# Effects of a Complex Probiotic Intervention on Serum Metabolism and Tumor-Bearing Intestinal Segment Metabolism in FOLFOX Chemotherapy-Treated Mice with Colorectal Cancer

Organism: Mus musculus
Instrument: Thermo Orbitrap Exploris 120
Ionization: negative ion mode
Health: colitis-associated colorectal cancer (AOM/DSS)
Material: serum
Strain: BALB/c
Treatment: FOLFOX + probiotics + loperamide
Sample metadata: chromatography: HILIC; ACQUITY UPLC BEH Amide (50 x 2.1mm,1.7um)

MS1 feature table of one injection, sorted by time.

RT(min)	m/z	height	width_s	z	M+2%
0.53	473.362	8.1e5	4	1	-
0.53	172.957	6.7e5	8	-	-
0.53	156.990	6.4e5	9	-	-
0.53	496.272	6.1e5	7	1	-
0.53	258.963	5.3e5	5	-	-
0.53	947.567	3.1e5	3	-	-
0.53	169.849	3.0e5	5	-	-
0.53	201.025	2.7e5	5	-	-
0.53	403.269	2.7e5	3	-	-
0.53	221.066	2.4e5	3	-	-
0.53	789.609	2.3e5	5	-	-
0.54	217.002	1.1e6	8	-	-
0.54	155.001	9.9e5	9	-	-
0.54	792.574	7.7e5	7	1	-
0.54	974.594	7.4e5	3	1	-
0.54	295.154	7.3e5	3	-	-
0.54	161.045	6.3e5	24	-	-
0.54	573.450	4.8e5	14	-	-
0.54	901.543	4.1e5	7	-	-
0.54	926.606	4.1e5	7	-	-
0.54	241.143	2.8e5	13	-	-
0.55	183.065	1.5e6	7	-	-
0.55	151.051	1.1e6	2	-	-
0.55	531.298	9.1e5	4	-	-
0.55	874.593	8.4e5	3	-	-
0.55	164.035	7.8e5	5	-	-
0.55	227.128	6.0e5	3	-	-
0.55	179.107	3.9e5	3	-	-
0.55	227.164	3.4e5	3	-	-
0.55	235.972	2.7e5	7	-	-
0.56	998.591	7.8e5	3	-	-
0.56	150.063	7.0e5	7	-	-
0.56	238.986	7.0e5	3	-	-
0.56	209.081	6.0e5	3	-	-
0.56	950.606	5.4e5	3	-	-
0.56	457.330	5.1e5	4	-	-
0.56	293.086	4.0e5	7	-	-
0.56	127.076	3.7e5	3	-	-
0.56	175.097	3.2e5	5	-	-
0.56	582.380	2.5e5	5	-	-
0.56	423.346	2.0e5	5	-	-
0.57	99.178	1.5e6	3	-	-
0.57	307.201	1.5e6	3	-	-
0.57	895.576	1.3e6	3	-	-
0.57	248.079	1.0e6	8	-	-
0.57	89.175	8.1e5	3	-	-
0.57	201.112	7.3e5	11	-	-
0.57	897.589	3.8e5	3	-	-
0.57	223.096	2.8e5	3	-	-
0.57	103.040	2.2e5	5	-	-
0.58	928.587	1.8e6	5	1	-
0.58	764.556	1.8e6	4	1	-
0.58	770.509	1.8e6	3	1	-
0.58	86.172	1.7e6	3	-	-
0.58	867.551	1.4e6	4	-	-
0.58	96.175	1.4e6	3	-	-
0.58	788.557	1.4e6	3	1	-
0.58	834.635	1.3e6	3	-	-
0.58	790.574	1.2e6	3	-	-
0.58	336.147	1.0e6	7	-	-
0.58	86.508	9.9e5	4	-	-
0.58	952.588	9.9e5	3	1	-
0.58	89.399	7.5e5	3	-	-
0.58	345.205	7.1e5	4	-	-
0.58	956.622	6.3e5	3	-	-
0.58	810.505	5.9e5	3	-	-
0.58	955.609	5.3e5	5	-	-
0.58	967.598	4.4e5	3	-	-
0.58	362.162	4.4e5	7	-	-
0.58	940.566	3.6e5	4	-	-
0.58	179.070	3.4e5	3	-	-
0.58	426.160	3.4e5	6	-	-
0.59	838.556	1.9e6	3	1	-
0.59	93.509	1.9e6	3	-	-
0.59	86.284	1.8e6	3	-	-
0.59	90.730	1.6e6	3	-	-
0.59	83.057	1.6e6	3	-	-
0.59	575.466	1.5e6	11	1	-
0.59	83.505	1.3e6	4	-	-
0.59	744.494	1.1e6	3	1	-
0.59	924.555	9.4e5	3	-	-
0.59	86.396	8.7e5	5	-	-
0.59	794.605	7.4e5	3	-	-
0.59	579.495	6.0e5	6	-	-
0.59	943.597	5.0e5	7	-	-
0.59	86.620	5.0e5	5	-	-
0.59	145.086	4.9e5	6	-	-
0.59	547.434	4.2e5	7	-	-
0.59	267.071	3.2e5	3	-	-
0.59	233.153	2.6e5	5	-	-
0.60	577.481	1.8e6	7	1	-
0.60	786.503	1.7e6	6	1	-
0.60	93.621	1.4e6	3	-	-
0.60	83.170	1.3e6	5	-	-
0.60	708.494	1.2e6	5	1	-
0.60	900.555	1.1e6	7	-	-
0.60	80.390	9.2e5	5	-	-
0.60	301.102	8.2e5	3	-	-
0.60	535.398	7.2e5	6	-	-
0.60	262.143	7.2e5	7	-	-
0.60	93.733	7.2e5	3	-	-
0.60	83.281	5.4e5	4	-	-
0.60	94.068	4.9e5	3	-	-
0.60	194.048	3.8e5	4	-	-
0.62	519.403	1.4e6	7	1	-
0.62	99.008	1.3e6	7	-	-
0.62	327.107	7.0e5	9	-	-
0.62	718.479	6.4e5	3	-	-
0.62	397.330	5.9e5	4	-	-
0.62	549.450	5.5e5	11	-	-
0.62	92.288	3.6e5	3	-	-
0.63	91.066	1.3e6	5	-	-
0.63	799.557	1.3e6	4	-	-
0.63	483.114	3.0e5	3	-	-
0.64	147.011	1.1e6	11	-	-
0.64	145.050	1.0e6	7	-	-
0.64	930.604	9.3e5	6	1	-
0.64	80.965	5.8e5	19	-	-
0.64	551.465	4.1e5	8	-	-
0.65	734.509	2.0e6	5	-	-
0.65	80.727	1.7e6	4	-	-
0.65	672.495	1.6e6	3	-	-
0.65	228.159	1.6e6	8	-	-
0.65	77.612	1.6e6	3	-	-
0.65	904.588	1.6e6	4	1	-
0.65	142.060	1.6e6	4	-	-
0.65	83.618	1.5e6	5	-	-
0.65	166.050	1.4e6	5	-	-
0.65	82.504	1.4e6	3	-	-
0.65	77.836	1.4e6	3	-	-
0.65	151.039	1.3e6	7	-	-
0.65	501.299	1.3e6	4	-	-
0.65	684.494	1.2e6	3	-	-
0.65	81.062	1.2e6	3	-	-
0.65	266.138	1.2e6	5	-	-
0.65	86.732	1.1e6	6	-	-
0.65	876.554	1.1e6	4	1	-
0.65	710.509	1.1e6	4	1	-
0.65	789.522	1.1e6	4	-	-
0.65	686.508	1.1e6	3	-	-
0.65	521.419	1.0e6	8	-	-
0.65	834.628	1.0e6	4	1	-
0.65	84.066	9.7e5	3	-	-
0.65	359.185	9.5e5	5	-	-
0.65	80.503	9.0e5	3	-	-
0.65	240.159	8.9e5	4	-	-
0.65	80.838	8.9e5	3	-	-
0.65	902.570	8.3e5	4	1	-
0.65	694.478	8.1e5	3	-	-
0.65	311.221	7.9e5	5	-	-
0.65	517.387	7.8e5	4	-	-
0.65	75.008	7.5e5	11	-	-
0.65	248.128	7.5e5	3	-	-
0.65	85.171	7.2e5	3	-	-
0.65	239.128	7.2e5	4	-	-
0.65	364.178	7.1e5	6	-	-
0.65	82.056	7.0e5	2	-	-
0.65	383.315	7.0e5	3	-	-
0.65	901.559	6.9e5	5	-	-
0.65	491.372	6.6e5	5	-	-
0.65	757.555	6.0e5	3	-	-
0.65	83.729	5.8e5	4	-	-
0.65	593.476	5.7e5	9	-	-
0.65	736.487	5.6e5	3	-	-
0.65	591.460	5.6e5	11	-	-
0.65	523.434	5.5e5	3	-	-
0.65	267.122	5.2e5	3	-	-
0.65	84.723	5.1e5	3	-	-
0.65	254.175	4.8e5	4	-	-
0.65	237.112	4.3e5	5	-	-
0.65	130.087	3.5e5	8	-	-
0.65	144.045	3.2e5	7	-	-
0.65	375.217	2.9e5	6	-	-
0.66	283.190	2.0e6	5	-	-
0.66	945.630	1.8e6	3	1	36
0.66	366.118	1.7e6	3	-	-
0.66	277.216	1.6e6	4	-	-
0.66	252.159	1.4e6	4	-	-
0.66	878.573	1.4e6	3	-	-
0.66	512.267	1.3e6	9	-	-
0.66	107.050	1.2e6	5	-	-
0.66	351.216	1.2e6	7	-	-
0.66	161.998	1.1e6	5	-	-
0.66	309.278	9.9e5	3	-	-
0.66	227.201	9.6e5	5	-	-
0.66	674.510	9.0e5	3	-	-
0.66	920.581	8.8e5	3	-	-
0.66	880.586	8.4e5	3	-	-
0.66	269.247	8.4e5	5	-	-
0.66	299.221	8.3e5	3	-	-
0.66	79.390	8.2e5	3	-	-
0.66	79.614	8.0e5	3	-	-
0.66	712.489	7.6e5	3	-	-
0.66	88.064	7.4e5	5	-	-
0.66	305.247	7.3e5	5	-	-
0.66	86.024	7.2e5	5	-	-
0.66	337.236	6.8e5	7	-	-
0.66	307.263	6.2e5	4	-	-
0.66	238.107	6.1e5	5	-	-
0.66	297.206	6.1e5	4	-	-
